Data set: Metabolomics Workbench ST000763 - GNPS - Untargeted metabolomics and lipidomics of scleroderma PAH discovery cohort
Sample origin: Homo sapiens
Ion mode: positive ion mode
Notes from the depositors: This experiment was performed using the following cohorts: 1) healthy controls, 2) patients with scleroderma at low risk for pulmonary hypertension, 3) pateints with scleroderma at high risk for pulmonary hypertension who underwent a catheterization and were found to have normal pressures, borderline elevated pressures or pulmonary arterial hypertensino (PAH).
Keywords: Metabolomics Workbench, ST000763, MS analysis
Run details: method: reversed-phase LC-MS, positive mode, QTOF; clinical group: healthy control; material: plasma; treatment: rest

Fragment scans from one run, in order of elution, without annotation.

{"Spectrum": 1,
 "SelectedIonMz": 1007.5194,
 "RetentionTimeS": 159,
 "mz": [369.299, 370.300, 371.301, 581.242, 637.304, 638.306, 654.334, 724.407, 947.512, 1007.514],
 "intensity": [293, 306, 120, 119, 999, 69, 280, 936, 414, 427]}

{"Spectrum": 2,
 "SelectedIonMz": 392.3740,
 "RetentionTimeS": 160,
 "mz": [149.023, 150.026, 151.097, 167.033, 168.037, 271.945, 280.163, 309.149, 309.206, 392.372],
 "intensity": [384, 215, 108, 44, 39, 37, 63, 35, 33, 999]}

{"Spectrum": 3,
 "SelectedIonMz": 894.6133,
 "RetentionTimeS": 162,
 "mz": [89.061, 151.096, 347.315, 347.351, 364.343, 397.205, 531.272, 548.295, 554.262, 894.609],
 "intensity": [17, 401, 442, 21, 999, 16, 207, 29, 15, 288]}

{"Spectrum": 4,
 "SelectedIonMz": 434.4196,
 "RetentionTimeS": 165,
 "mz": [88.077, 88.113, 322.032, 351.204, 378.095, 399.327, 416.359, 417.219, 417.329, 434.421],
 "intensity": [24, 999, 32, 44, 96, 54, 36, 87, 50, 929]}

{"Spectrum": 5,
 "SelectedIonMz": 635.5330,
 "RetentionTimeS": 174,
 "mz": [59.063, 97.078, 337.202, 353.198, 355.216, 493.227, 553.262, 617.434, 635.536],
 "intensity": [98, 43, 119, 23, 726, 32, 184, 56, 999]}

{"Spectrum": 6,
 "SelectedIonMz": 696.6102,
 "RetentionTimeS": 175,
 "mz": [59.063, 100.112, 184.074, 281.248, 317.273, 356.225, 581.536, 597.331, 636.457, 696.611],
 "intensity": [10, 116, 23, 33, 12, 15, 91, 15, 107, 999]}

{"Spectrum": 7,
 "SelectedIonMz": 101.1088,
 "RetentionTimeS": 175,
 "mz": [55.058, 56.059, 56.070, 59.065, 60.044, 60.053, 84.092, 101.109],
 "intensity": [61, 76, 23, 319, 14, 13, 121, 999]}

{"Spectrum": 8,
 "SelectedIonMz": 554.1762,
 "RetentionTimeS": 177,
 "mz": [207.032, 223.063, 266.999, 281.051, 297.080, 355.069, 371.101, 420.187, 537.147, 554.174],
 "intensity": [91, 237, 160, 208, 56, 735, 999, 58, 92, 255]}

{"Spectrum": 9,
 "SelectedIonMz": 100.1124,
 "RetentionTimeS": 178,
 "mz": [53.042, 55.057, 83.088, 100.114],
 "intensity": [33, 999, 754, 779]}

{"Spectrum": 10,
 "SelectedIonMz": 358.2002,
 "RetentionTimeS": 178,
 "mz": [88.112, 152.058, 165.074, 228.091, 229.036, 256.961, 313.148, 341.094, 341.307, 358.203],
 "intensity": [31, 28, 28, 35, 35, 147, 33, 999, 58, 181]}

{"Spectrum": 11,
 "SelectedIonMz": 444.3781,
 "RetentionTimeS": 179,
 "mz": [59.064, 88.116, 100.113, 315.189, 324.231, 408.393, 409.367, 427.234, 427.391, 444.378],
 "intensity": [324, 81, 86, 114, 66, 118, 111, 76, 85, 999]}

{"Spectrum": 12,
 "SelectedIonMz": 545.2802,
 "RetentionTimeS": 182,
 "mz": [144.942, 165.031, 183.042, 229.002, 321.236, 361.098, 379.104, 433.804, 435.168, 545.280],
 "intensity": [22, 31, 110, 262, 21, 22, 118, 16, 999, 447]}

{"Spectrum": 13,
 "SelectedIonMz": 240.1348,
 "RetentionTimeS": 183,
 "mz": [73.031, 84.084, 85.041, 127.086, 153.100, 180.982, 198.088, 198.117, 223.109, 240.135],
 "intensity": [41, 61, 200, 550, 46, 34, 32, 41, 68, 999]}

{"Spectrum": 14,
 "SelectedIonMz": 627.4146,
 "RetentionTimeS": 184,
 "mz": [165.090, 166.100, 167.066, 219.174, 432.398, 433.373, 434.376, 567.171, 567.397, 610.402],
 "intensity": [84, 101, 58, 999, 131, 197, 459, 80, 67, 695]}

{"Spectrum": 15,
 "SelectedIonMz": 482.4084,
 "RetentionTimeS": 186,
 "mz": [133.087, 283.172, 323.225, 367.280, 422.294, 441.324, 447.383, 465.294, 465.373, 482.411],
 "intensity": [78, 149, 74, 60, 88, 63, 167, 64, 118, 999]}

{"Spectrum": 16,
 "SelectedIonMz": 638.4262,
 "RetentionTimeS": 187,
 "mz": [59.062, 363.161, 363.176, 419.243, 582.247, 582.274, 593.361, 621.265, 621.310, 638.423],
 "intensity": [120, 12, 12, 7, 55, 11, 64, 19, 44, 999]}

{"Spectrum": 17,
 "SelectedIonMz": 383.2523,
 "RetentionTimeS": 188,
 "mz": [323.225, 324.231, 325.289, 341.235, 383.253],
 "intensity": [999, 15, 12, 15, 464]}

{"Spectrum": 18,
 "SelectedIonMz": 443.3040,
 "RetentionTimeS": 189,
 "mz": [309.209, 323.226, 324.227, 341.236, 383.246],
 "intensity": [286, 999, 12, 14, 245]}

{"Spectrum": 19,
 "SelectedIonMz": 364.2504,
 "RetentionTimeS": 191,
 "mz": [57.074, 253.252, 254.254, 255.259, 323.227, 327.283, 328.289, 329.296, 347.307, 364.251],
 "intensity": [41, 62, 72, 145, 484, 47, 41, 999, 604, 31]}

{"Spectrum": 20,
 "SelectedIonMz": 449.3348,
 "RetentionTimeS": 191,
 "mz": [59.063, 104.991, 243.015, 307.256, 315.228, 367.281, 372.104, 389.260, 432.348, 449.340],
 "intensity": [443, 38, 50, 60, 30, 733, 30, 210, 32, 999]}

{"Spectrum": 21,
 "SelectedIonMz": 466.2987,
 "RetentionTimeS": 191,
 "mz": [179.013, 253.245, 323.223, 324.226, 324.241, 393.074, 406.237, 421.269, 431.262, 449.276],
 "intensity": [55, 61, 79, 184, 49, 60, 326, 68, 999, 300]}

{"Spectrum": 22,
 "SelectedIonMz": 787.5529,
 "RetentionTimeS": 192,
 "mz": [184.073, 309.209, 443.260, 443.339, 503.215, 607.492, 667.514, 727.360, 727.441, 727.544],
 "intensity": [43, 100, 999, 76, 42, 70, 146, 46, 45, 248]}

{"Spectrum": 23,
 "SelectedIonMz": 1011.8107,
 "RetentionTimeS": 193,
 "mz": [401.251, 653.497, 667.515, 727.451, 727.474, 727.548, 951.615, 951.700, 951.770, 1011.804],
 "intensity": [24, 27, 804, 18, 19, 85, 101, 56, 22, 999]}

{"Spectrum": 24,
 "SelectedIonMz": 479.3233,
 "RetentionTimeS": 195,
 "mz": [59.063, 88.077, 88.113, 89.080, 89.117, 323.224, 419.244, 443.295, 461.388, 479.325],
 "intensity": [261, 39, 645, 9, 159, 26, 14, 9, 21, 999]}

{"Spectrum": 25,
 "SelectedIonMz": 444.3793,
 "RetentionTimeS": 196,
 "mz": [59.063, 88.113, 100.114, 315.262, 323.217, 324.231, 384.272, 399.251, 427.299, 444.378],
 "intensity": [269, 36, 65, 29, 35, 174, 48, 96, 137, 999]}

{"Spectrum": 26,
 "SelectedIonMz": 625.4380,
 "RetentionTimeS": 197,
 "mz": [165.090, 166.095, 431.388, 432.391, 521.209, 565.240, 565.275, 565.382, 608.423, 625.438],
 "intensity": [163, 69, 143, 510, 16, 27, 12, 13, 117, 999]}

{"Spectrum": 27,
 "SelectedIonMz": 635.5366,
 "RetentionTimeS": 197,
 "mz": [59.063, 88.114, 355.217, 548.389, 562.401, 575.342, 575.413, 577.505, 618.443, 635.536],
 "intensity": [137, 7, 143, 21, 22, 17, 17, 18, 32, 999]}

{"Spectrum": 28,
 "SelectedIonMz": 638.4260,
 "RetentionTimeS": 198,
 "mz": [59.063, 184.075, 337.028, 354.192, 526.200, 581.267, 582.283, 593.485, 621.306, 638.424],
 "intensity": [104, 39, 38, 97, 46, 39, 365, 45, 38, 999]}

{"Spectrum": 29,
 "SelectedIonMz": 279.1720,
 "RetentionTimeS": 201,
 "mz": [88.114, 98.976, 149.023, 158.996, 159.033, 173.051, 201.046, 205.087, 219.054, 219.092],
 "intensity": [194, 999, 853, 541, 662, 75, 425, 79, 169, 157]}

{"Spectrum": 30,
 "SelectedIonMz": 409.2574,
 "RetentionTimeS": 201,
 "mz": [149.023, 150.025, 167.033, 168.037, 262.147, 279.158, 280.162, 349.238, 392.287, 409.259],
 "intensity": [905, 488, 106, 53, 41, 37, 110, 381, 999, 67]}

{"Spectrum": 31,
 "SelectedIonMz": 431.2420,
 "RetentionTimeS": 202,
 "mz": [88.112, 102.125, 283.213, 306.189, 310.889, 348.204, 370.994, 413.325, 414.370, 431.242],
 "intensity": [73, 24, 16, 50, 23, 18, 25, 114, 33, 999]}

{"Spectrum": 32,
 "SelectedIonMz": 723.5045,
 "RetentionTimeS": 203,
 "mz": [100.112, 413.263, 413.279, 608.569, 635.446, 660.436, 663.228, 663.313, 663.446, 723.503],
 "intensity": [104, 11, 12, 7, 7, 9, 12, 7, 17, 999]}

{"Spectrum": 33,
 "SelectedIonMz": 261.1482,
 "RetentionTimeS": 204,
 "mz": [98.976, 99.981, 139.997, 141.006, 141.034, 158.997, 159.032, 160.003, 160.037, 201.056],
 "intensity": [999, 352, 211, 472, 215, 330, 250, 183, 332, 151]}

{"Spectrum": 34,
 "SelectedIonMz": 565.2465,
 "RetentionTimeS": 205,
 "mz": [215.146, 223.047, 271.199, 279.112, 335.180, 377.089, 397.065, 453.117, 509.184, 565.248],
 "intensity": [31, 104, 60, 99, 73, 47, 61, 122, 310, 999]}

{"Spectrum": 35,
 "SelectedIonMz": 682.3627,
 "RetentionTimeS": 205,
 "mz": [119.083, 133.065, 531.270, 531.301, 581.284, 609.257, 637.336, 665.306, 665.338, 682.364],
 "intensity": [27, 39, 35, 23, 27, 29, 280, 38, 70, 999]}

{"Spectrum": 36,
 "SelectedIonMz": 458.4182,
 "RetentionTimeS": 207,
 "mz": [88.114, 338.256, 395.387, 398.296, 409.324, 423.357, 423.385, 441.296, 441.322, 458.417],
 "intensity": [730, 85, 151, 390, 77, 98, 195, 299, 100, 999]}

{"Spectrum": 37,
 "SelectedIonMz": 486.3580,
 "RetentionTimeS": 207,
 "mz": [88.113, 100.114, 274.264, 365.998, 391.322, 399.245, 451.399, 469.352, 469.414, 486.358],
 "intensity": [196, 52, 38, 22, 23, 103, 37, 50, 12, 999]}

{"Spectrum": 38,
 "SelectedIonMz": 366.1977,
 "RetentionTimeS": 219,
 "mz": [88.113, 195.117, 201.045, 223.107, 279.094, 279.188, 282.181, 283.171, 331.246, 366.196],
 "intensity": [472, 33, 111, 132, 999, 40, 89, 66, 51, 446]}

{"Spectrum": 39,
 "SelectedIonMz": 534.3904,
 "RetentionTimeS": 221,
 "mz": [88.113, 143.118, 397.045, 433.169, 439.126, 474.315, 499.232, 517.218, 517.243, 534.389],
 "intensity": [333, 16, 46, 16, 74, 21, 17, 17, 16, 999]}

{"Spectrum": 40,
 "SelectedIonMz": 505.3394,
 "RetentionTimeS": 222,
 "mz": [59.063, 115.088, 133.066, 187.148, 338.222, 422.228, 447.379, 470.379, 496.855, 505.339],
 "intensity": [185, 102, 71, 39, 114, 34, 296, 54, 55, 999]}

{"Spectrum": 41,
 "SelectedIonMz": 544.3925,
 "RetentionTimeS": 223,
 "mz": [88.113, 133.069, 154.068, 154.121, 167.994, 224.018, 413.276, 544.392],
 "intensity": [192, 12, 18, 13, 14, 5, 44, 999]}

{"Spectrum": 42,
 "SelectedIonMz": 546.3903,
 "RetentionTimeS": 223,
 "mz": [100.113, 245.051, 246.042, 417.148, 418.156, 486.239, 511.411, 512.345, 529.370, 546.386],
 "intensity": [136, 171, 218, 116, 107, 84, 86, 908, 391, 999]}

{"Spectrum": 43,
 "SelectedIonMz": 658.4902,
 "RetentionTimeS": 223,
 "mz": [133.062, 177.091, 268.183, 459.257, 473.248, 598.343, 598.413, 641.404, 641.455, 658.485],
 "intensity": [16, 202, 14, 48, 19, 22, 65, 23, 12, 999]}

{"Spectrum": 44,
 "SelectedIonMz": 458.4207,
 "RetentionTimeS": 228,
 "mz": [88.079, 88.113, 173.043, 174.043, 180.981, 397.291, 398.296, 405.357, 441.312, 458.416],
 "intensity": [59, 714, 105, 58, 56, 75, 553, 106, 92, 999]}

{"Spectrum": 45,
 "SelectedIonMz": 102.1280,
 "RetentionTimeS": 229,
 "mz": [53.007, 57.074, 58.068, 60.048, 60.084, 72.082, 74.098, 102.129],
 "intensity": [7, 8, 52, 481, 286, 9, 24, 999]}

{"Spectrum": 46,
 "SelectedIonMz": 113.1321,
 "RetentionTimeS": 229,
 "mz": [95.062],
 "intensity": [999]}

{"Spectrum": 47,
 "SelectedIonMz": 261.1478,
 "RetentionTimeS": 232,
 "mz": [98.977, 99.978, 139.009, 140.001, 141.003, 141.041, 158.996, 159.033, 160.036, 201.064],
 "intensity": [999, 228, 122, 245, 123, 102, 98, 348, 224, 143]}

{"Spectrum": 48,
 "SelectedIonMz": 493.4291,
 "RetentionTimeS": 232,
 "mz": [60.082, 100.115, 101.117, 102.128, 103.087, 103.131, 363.175, 364.180, 420.240, 476.299],
 "intensity": [25, 27, 24, 999, 46, 226, 42, 25, 80, 102]}

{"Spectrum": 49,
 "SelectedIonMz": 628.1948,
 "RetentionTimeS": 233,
 "mz": [223.063, 266.999, 281.053, 341.018, 355.070, 371.102, 429.089, 445.120, 593.151, 628.193],
 "intensity": [243, 185, 185, 164, 886, 999, 157, 271, 80, 789]}

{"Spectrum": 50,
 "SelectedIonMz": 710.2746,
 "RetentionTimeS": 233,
 "mz": [100.112, 537.019, 611.310, 615.084, 625.373, 625.426, 647.446, 650.120, 666.419, 710.270],
 "intensity": [236, 89, 22, 26, 43, 36, 32, 29, 23, 999]}

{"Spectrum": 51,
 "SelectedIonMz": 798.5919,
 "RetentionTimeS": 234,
 "mz": [113.133, 149.023, 167.034, 184.073, 261.148, 279.158, 391.284, 408.309, 780.551],
 "intensity": [24, 181, 62, 48, 34, 74, 999, 32, 202]}

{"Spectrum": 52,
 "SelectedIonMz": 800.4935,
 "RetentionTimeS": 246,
 "mz": [59.063, 149.022, 167.032, 184.073, 391.283, 392.289, 393.290, 782.538, 782.577, 800.491],
 "intensity": [30, 38, 11, 20, 61, 111, 73, 17, 48, 999]}

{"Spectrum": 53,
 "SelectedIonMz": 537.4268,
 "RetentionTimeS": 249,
 "mz": [59.062, 326.969, 337.206, 417.292, 433.276, 433.299, 477.305, 477.329, 504.111, 537.423],
 "intensity": [169, 51, 42, 42, 32, 74, 41, 201, 42, 999]}

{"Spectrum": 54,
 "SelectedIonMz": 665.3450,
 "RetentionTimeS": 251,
 "mz": [119.085, 133.061, 237.164, 279.121, 411.183, 429.188, 441.193, 531.274, 603.437, 665.345],
 "intensity": [123, 78, 239, 128, 87, 68, 92, 90, 85, 999]}

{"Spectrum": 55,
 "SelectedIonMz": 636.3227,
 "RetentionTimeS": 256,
 "mz": [117.010, 563.233, 589.281, 619.293, 636.320],
 "intensity": [13, 34, 115, 999, 123]}

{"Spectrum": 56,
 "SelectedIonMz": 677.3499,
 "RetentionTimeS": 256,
 "mz": [59.063, 579.516, 579.539, 616.176, 617.175, 617.395, 617.422, 617.456, 619.400, 677.343],
 "intensity": [97, 26, 67, 56, 634, 23, 53, 69, 30, 999]}

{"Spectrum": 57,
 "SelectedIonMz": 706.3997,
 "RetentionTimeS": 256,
 "mz": [88.113, 184.072, 185.075, 309.201, 551.834, 643.413, 648.516, 662.246, 669.501, 706.394],
 "intensity": [175, 37, 17, 25, 15, 12, 55, 16, 16, 999]}

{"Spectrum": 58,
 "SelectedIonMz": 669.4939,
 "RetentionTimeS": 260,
 "mz": [59.062, 146.979, 486.424, 606.449, 609.440, 610.415, 611.388, 611.455, 667.362, 669.486],
 "intensity": [12, 6, 101, 6, 7, 150, 11, 7, 8, 999]}

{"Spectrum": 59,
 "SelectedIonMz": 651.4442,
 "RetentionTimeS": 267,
 "mz": [184.072, 185.074, 198.087, 202.070, 219.175, 220.082, 221.088, 261.110, 416.253, 634.430],
 "intensity": [968, 224, 757, 143, 565, 430, 119, 247, 999, 216]}

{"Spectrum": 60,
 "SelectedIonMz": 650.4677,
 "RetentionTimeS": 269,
 "mz": [184.072, 202.072, 220.081, 413.275, 523.458, 563.400, 590.412, 605.315, 633.520, 650.475],
 "intensity": [288, 36, 125, 12, 15, 32, 11, 370, 13, 999]}

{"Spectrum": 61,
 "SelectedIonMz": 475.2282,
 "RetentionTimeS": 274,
 "mz": [147.020, 148.023, 335.176, 361.097, 362.097, 363.103, 417.157, 418.161, 419.164, 475.227],
 "intensity": [71, 34, 64, 56, 44, 76, 138, 265, 999, 675]}

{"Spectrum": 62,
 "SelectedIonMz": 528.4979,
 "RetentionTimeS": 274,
 "mz": [83.090, 100.114, 102.129, 109.101, 185.150, 219.178, 411.376, 461.399, 469.363, 528.491],
 "intensity": [90, 404, 36, 19, 37, 53, 109, 193, 19, 999]}

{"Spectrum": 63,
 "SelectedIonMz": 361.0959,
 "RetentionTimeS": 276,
 "mz": [147.020, 163.071, 164.079, 223.052, 240.988, 241.063, 279.103, 279.117, 305.039, 361.095],
 "intensity": [88, 97, 67, 353, 59, 75, 61, 160, 279, 999]}

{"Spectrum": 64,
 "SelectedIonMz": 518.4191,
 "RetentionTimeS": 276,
 "mz": [83.088, 100.113, 102.088, 249.067, 305.129, 361.188, 417.154, 417.247, 473.315, 518.419],
 "intensity": [45, 381, 52, 34, 36, 260, 275, 213, 420, 999]}

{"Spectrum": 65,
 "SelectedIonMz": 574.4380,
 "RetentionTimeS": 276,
 "mz": [102.129, 271.194, 413.265, 501.268, 521.461, 557.313, 557.333, 557.351, 557.444, 574.435],
 "intensity": [314, 46, 56, 70, 47, 64, 139, 258, 139, 999]}

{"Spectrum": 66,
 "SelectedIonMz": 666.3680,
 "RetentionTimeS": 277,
 "mz": [223.051, 271.205, 279.113, 335.177, 433.153, 453.122, 509.184, 565.246, 621.308, 666.365],
 "intensity": [15, 15, 20, 28, 28, 32, 131, 104, 999, 715]}

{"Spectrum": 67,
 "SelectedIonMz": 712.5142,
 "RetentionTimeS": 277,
 "mz": [88.112, 89.116, 90.118, 565.254, 621.304, 621.329, 643.288, 668.310, 694.369, 712.522],
 "intensity": [539, 273, 179, 129, 999, 228, 613, 253, 913, 170]}

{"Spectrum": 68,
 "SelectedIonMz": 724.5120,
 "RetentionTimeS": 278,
 "mz": [102.129, 103.131, 104.071, 184.074, 567.252, 621.311, 622.312, 623.314, 667.213, 683.229],
 "intensity": [630, 268, 30, 174, 37, 79, 183, 514, 35, 999]}

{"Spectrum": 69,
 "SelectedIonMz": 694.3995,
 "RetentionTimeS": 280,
 "mz": [74.099, 184.073, 509.185, 565.250, 579.534, 621.310, 694.399],
 "intensity": [116, 10, 8, 5, 139, 57, 999]}

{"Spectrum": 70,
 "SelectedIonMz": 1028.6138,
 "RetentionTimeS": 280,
 "mz": [335.174, 391.286, 509.184, 565.247, 621.309, 638.336, 1028.615],
 "intensity": [11, 23, 42, 74, 999, 399, 133]}

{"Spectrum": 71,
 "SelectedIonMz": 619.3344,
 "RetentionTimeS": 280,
 "mz": [431.126, 560.182],
 "intensity": [876, 999]}

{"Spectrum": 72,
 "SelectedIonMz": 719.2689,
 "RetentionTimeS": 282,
 "mz": [99.092, 124.999, 184.073, 367.102, 465.341, 603.196, 659.255, 701.562, 717.267, 719.277],
 "intensity": [20, 10, 295, 13, 9, 9, 34, 40, 8, 999]}

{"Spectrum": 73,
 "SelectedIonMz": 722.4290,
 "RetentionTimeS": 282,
 "mz": [100.113, 101.111, 102.128, 433.152, 453.123, 509.183, 565.245, 621.309, 623.313, 722.424],
 "intensity": [23, 18, 437, 16, 12, 55, 51, 816, 24, 999]}

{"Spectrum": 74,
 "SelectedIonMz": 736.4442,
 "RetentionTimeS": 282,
 "mz": [116.107, 116.143, 184.070, 509.178, 565.236, 621.308, 622.318, 623.308, 734.087, 736.443],
 "intensity": [20, 518, 19, 10, 8, 38, 10, 11, 12, 999]}

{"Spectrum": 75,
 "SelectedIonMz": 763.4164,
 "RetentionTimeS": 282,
 "mz": [84.081, 141.139, 142.140, 143.118, 143.154, 184.071, 621.317, 643.295, 703.300, 722.259],
 "intensity": [15, 18, 21, 446, 999, 19, 56, 54, 309, 24]}

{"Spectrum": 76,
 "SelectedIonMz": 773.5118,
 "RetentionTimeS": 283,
 "mz": [152.116, 153.103, 153.138, 184.072, 191.146, 219.175, 621.305, 622.313, 643.315, 755.592],
 "intensity": [94, 290, 197, 999, 168, 597, 95, 85, 135, 101]}

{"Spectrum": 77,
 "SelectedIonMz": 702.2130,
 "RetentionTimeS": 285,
 "mz": [223.063, 281.051, 341.018, 355.070, 371.101, 429.087, 445.120, 644.295, 667.174, 702.212],
 "intensity": [111, 134, 216, 495, 493, 383, 359, 307, 120, 999]}

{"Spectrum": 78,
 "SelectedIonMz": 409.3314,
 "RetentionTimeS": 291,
 "mz": [71.087, 113.133, 149.022, 150.026, 167.034, 168.038, 279.158, 280.160, 392.287, 409.329],
 "intensity": [63, 40, 999, 353, 108, 53, 72, 96, 788, 221]}

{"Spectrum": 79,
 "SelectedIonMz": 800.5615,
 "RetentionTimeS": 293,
 "mz": [149.028, 184.072, 185.076, 391.277, 391.294, 392.285, 393.287, 523.474, 782.563, 797.986],
 "intensity": [25, 452, 51, 55, 35, 135, 59, 67, 999, 57]}

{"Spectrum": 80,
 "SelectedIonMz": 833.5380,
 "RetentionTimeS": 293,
 "mz": [219.174, 334.184, 380.174, 542.288, 598.349, 704.388, 760.428, 760.455, 770.506, 816.515],
 "intensity": [375, 81, 97, 137, 206, 75, 77, 146, 272, 999]}

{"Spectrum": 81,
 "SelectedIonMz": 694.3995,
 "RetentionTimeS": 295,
 "mz": [74.099, 253.252, 327.290, 407.254, 577.711, 579.534, 621.317, 694.398],
 "intensity": [90, 9, 10, 16, 11, 679, 14, 999]}

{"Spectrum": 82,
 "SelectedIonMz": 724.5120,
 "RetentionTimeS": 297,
 "mz": [88.115, 100.112, 102.129, 103.131, 184.070, 625.391, 625.426, 665.482, 683.228, 724.517],
 "intensity": [12, 40, 54, 24, 17, 13, 37, 42, 245, 999]}

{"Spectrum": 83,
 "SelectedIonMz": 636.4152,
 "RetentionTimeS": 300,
 "mz": [225.032, 257.190, 281.090, 445.368, 507.171, 563.202, 563.229, 618.482, 619.296, 636.418],
 "intensity": [59, 76, 27, 65, 74, 30, 200, 27, 999, 193]}

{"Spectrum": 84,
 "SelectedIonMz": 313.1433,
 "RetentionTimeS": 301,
 "mz": [91.055, 149.022, 200.139, 205.086, 212.143, 229.113, 239.077, 271.124, 296.156, 313.139],
 "intensity": [720, 999, 27, 342, 28, 38, 29, 31, 44, 553]}

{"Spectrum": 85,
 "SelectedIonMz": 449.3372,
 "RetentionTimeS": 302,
 "mz": [59.063, 350.344, 366.244, 389.239, 449.336],
 "intensity": [694, 109, 23, 9, 999]}

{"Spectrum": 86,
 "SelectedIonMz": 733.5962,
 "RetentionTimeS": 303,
 "mz": [184.073, 657.529, 675.541, 733.595],
 "intensity": [287, 14, 999, 172]}

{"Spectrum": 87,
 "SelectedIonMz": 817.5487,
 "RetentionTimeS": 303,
 "mz": [163.111, 219.173, 526.289, 576.265, 632.334, 688.391, 713.484, 744.459, 800.523, 817.544],
 "intensity": [50, 125, 51, 166, 259, 631, 112, 131, 56, 999]}

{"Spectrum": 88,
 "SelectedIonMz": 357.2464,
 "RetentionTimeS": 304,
 "mz": [88.116, 118.919, 136.933, 162.948, 222.022, 236.237, 239.145, 264.265, 348.247, 357.250],
 "intensity": [36, 51, 32, 225, 74, 124, 34, 72, 355, 999]}

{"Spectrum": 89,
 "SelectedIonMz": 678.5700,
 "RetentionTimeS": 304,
 "mz": [125.000, 184.074, 185.076, 186.078, 187.081, 622.478, 660.536, 675.543],
 "intensity": [20, 999, 470, 390, 66, 21, 46, 49]}

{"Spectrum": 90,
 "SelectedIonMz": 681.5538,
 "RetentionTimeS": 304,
 "mz": [468.478, 474.470, 492.471, 498.484, 509.187, 565.255, 621.310, 622.478, 639.322, 681.550],
 "intensity": [23, 16, 15, 125, 24, 27, 123, 305, 12, 999]}

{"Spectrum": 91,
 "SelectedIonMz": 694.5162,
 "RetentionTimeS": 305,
 "mz": [280.265, 448.780, 474.468, 492.474, 579.535, 654.414, 664.982, 665.459, 669.468, 694.516],
 "intensity": [12, 22, 65, 65, 217, 27, 64, 8, 9, 999]}

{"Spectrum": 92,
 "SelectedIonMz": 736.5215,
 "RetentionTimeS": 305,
 "mz": [184.075, 675.969, 677.553, 678.509, 678.549, 697.519, 698.526, 705.507, 706.501, 736.527],
 "intensity": [244, 109, 175, 203, 627, 233, 140, 376, 149, 999]}

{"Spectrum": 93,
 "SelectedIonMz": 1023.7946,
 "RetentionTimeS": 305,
 "mz": [184.073, 518.499, 519.505, 638.448, 675.544, 676.554, 697.523, 698.539, 1005.654, 1023.795],
 "intensity": [130, 117, 127, 229, 942, 72, 999, 98, 234, 605]}

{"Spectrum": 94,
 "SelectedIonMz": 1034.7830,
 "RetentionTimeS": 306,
 "mz": [413.262, 414.266, 514.467, 638.450, 639.453, 644.292, 697.524, 698.516, 698.532, 1034.790],
 "intensity": [14, 20, 43, 176, 26, 28, 999, 10, 23, 744]}

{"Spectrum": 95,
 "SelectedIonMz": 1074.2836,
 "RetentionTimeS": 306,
 "mz": [638.456, 639.452, 697.529, 698.524, 699.547, 776.471, 776.492, 1012.435, 1043.276, 1074.275],
 "intensity": [88, 77, 631, 160, 32, 76, 72, 45, 119, 999]}

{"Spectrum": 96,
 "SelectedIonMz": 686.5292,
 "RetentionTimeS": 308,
 "mz": [100.114, 184.072, 391.286, 474.464, 514.460, 638.453, 645.300, 669.416, 675.542, 686.521],
 "intensity": [32, 231, 40, 31, 190, 218, 165, 55, 544, 999]}

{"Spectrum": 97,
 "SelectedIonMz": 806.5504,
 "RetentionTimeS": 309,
 "mz": [184.073, 550.348, 660.461, 661.468, 689.464, 690.470, 706.465, 724.544, 760.553, 806.555],
 "intensity": [148, 13, 16, 253, 17, 26, 19, 30, 16, 999]}

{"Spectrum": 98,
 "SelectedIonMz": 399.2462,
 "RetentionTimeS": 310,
 "mz": [199.073, 256.167, 256.959, 299.162, 338.966, 338.977, 354.371, 370.256, 381.320, 399.252],
 "intensity": [171, 87, 69, 260, 133, 60, 71, 125, 63, 999]}

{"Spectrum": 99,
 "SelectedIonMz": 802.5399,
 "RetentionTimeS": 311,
 "mz": [184.073, 503.298, 504.293, 619.458, 701.559, 723.536, 740.513, 743.445, 784.584, 802.539],
 "intensity": [121, 9, 12, 15, 80, 18, 35, 11, 355, 999]}

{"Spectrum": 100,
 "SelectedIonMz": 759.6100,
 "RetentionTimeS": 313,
 "mz": [184.073, 683.549, 701.558, 759.607],
 "intensity": [249, 12, 999, 197]}
